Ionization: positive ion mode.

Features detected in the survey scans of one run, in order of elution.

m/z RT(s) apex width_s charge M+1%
542.422 1042 1.5e2 3 - -
678.640 1042 1.3e2 5 - -
598.495 1042 1.1e2 7 - -
613.503 1042 1.0e2 7 - -
391.279 1042 9.6e1 4 - -
515.413 1042 9.0e1 11 - -
460.368 1042 8.4e1 9 - -
740.631 1042 8.2e1 3 - -
764.511 1042 7.9e1 8 - -
771.558 1042 6.7e1 4 - -
595.464 1042 6.4e1 6 - -
705.514 1042 6.3e1 5 - -
528.532 1042 5.3e1 7 - -
577.519 1042 1.6e2 7 - -
424.361 1042 1.4e2 24 - -
544.459 1042 1.3e2 13 - -
575.507 1042 1.3e2 16 - -
698.600 1042 1.2e2 6 - -
487.371 1042 1.2e2 6 - -
688.509 1042 1.0e2 6 - -
909.620 1042 9.6e1 6 - -
488.399 1042 9.5e1 8 - -
491.420 1042 9.5e1 5 - -
688.652 1042 8.6e1 6 - -
747.558 1042 6.6e1 5 - -
533.346 1042 6.3e1 8 - -
527.524 1042 6.3e1 4 - -
291.248 1042 5.8e1 32 - -
653.648 1042 5.3e1 8 - -
495.443 1043 1.3e2 6 - -
657.551 1043 1.1e2 10 - -
600.440 1043 9.6e1 7 - -
397.336 1043 8.8e1 6 - -
645.589 1043 8.4e1 9 - -
417.304 1043 7.4e1 7 - -
527.514 1043 6.8e1 8 - -
905.661 1043 6.7e1 8 - -
539.409 1043 5.9e1 8 - -
336.287 1043 5.7e1 5 - -
998.247 1043 5.5e1 6 1 72
751.489 1043 5.5e1 3 - -
368.304 1043 5.3e1 4 - -
860.633 1043 1.6e2 6 1 64
672.608 1043 1.2e2 7 - -
904.671 1043 1.1e2 4 - -
447.354 1043 9.2e1 10 - -
865.597 1043 9.1e1 3 1 86
555.440 1043 6.7e1 6 - -
727.604 1043 6.2e1 9 - -
628.548 1044 1.4e2 3 - -
650.631 1044 1.4e2 2 1 62
512.496 1044 1.4e2 3 - -
674.629 1044 1.3e2 7 - -
349.283 1044 5.8e1 5 - -
472.371 1044 5.2e1 5 - -
708.705 1044 4.6e1 5 - -
663.625 1044 9.3e1 11 - -
639.528 1044 8.6e1 4 - -
541.425 1044 7.8e1 3 - -
714.556 1044 7.8e1 5 - -
822.591 1044 7.6e1 4 - -
405.308 1044 7.4e1 24 - -
519.442 1045 1.4e2 11 - -
395.327 1045 9.7e1 35 - -
692.669 1045 9.4e1 6 - -
712.609 1045 9.3e1 7 - -
422.361 1045 9.2e1 7 - -
474.378 1045 8.7e1 8 - -
747.550 1045 7.3e1 4 - -
392.305 1045 5.3e1 5 - -
643.549 1045 1.0e2 9 - -
702.660 1045 9.4e1 5 - -
486.388 1045 7.9e1 8 - -
471.362 1045 6.9e1 8 - -
434.361 1045 6.2e1 4 - -
536.152 1045 4.7e1 3 - -
493.435 1046 1.1e2 8 - -
540.425 1046 8.6e1 11 - -
786.596 1046 7.5e1 5 - -
832.208 1046 7.5e1 12 - -
406.320 1046 4.8e1 5 - -
612.514 1046 1.5e2 12 - -
598.519 1046 1.5e2 8 - -
733.531 1046 1.1e2 7 - -
777.540 1046 1.1e2 8 - -
481.432 1046 1.0e2 9 - -
515.406 1046 8.8e1 5 - -
655.560 1046 7.9e1 4 - -
719.547 1046 7.1e1 4 - -
102.088 1046 6.8e1 5 - -
621.583 1047 1.5e2 25 - -
698.589 1047 1.4e2 16 - -
490.417 1047 1.4e2 51 - -
547.473 1047 1.3e2 10 - -
623.604 1047 1.1e2 10 - -
516.431 1047 1.1e2 14 - -
453.395 1047 9.0e1 6 - -
391.278 1047 8.8e1 8 - -
426.394 1047 6.5e1 9 - -
732.696 1047 6.2e1 5 - -
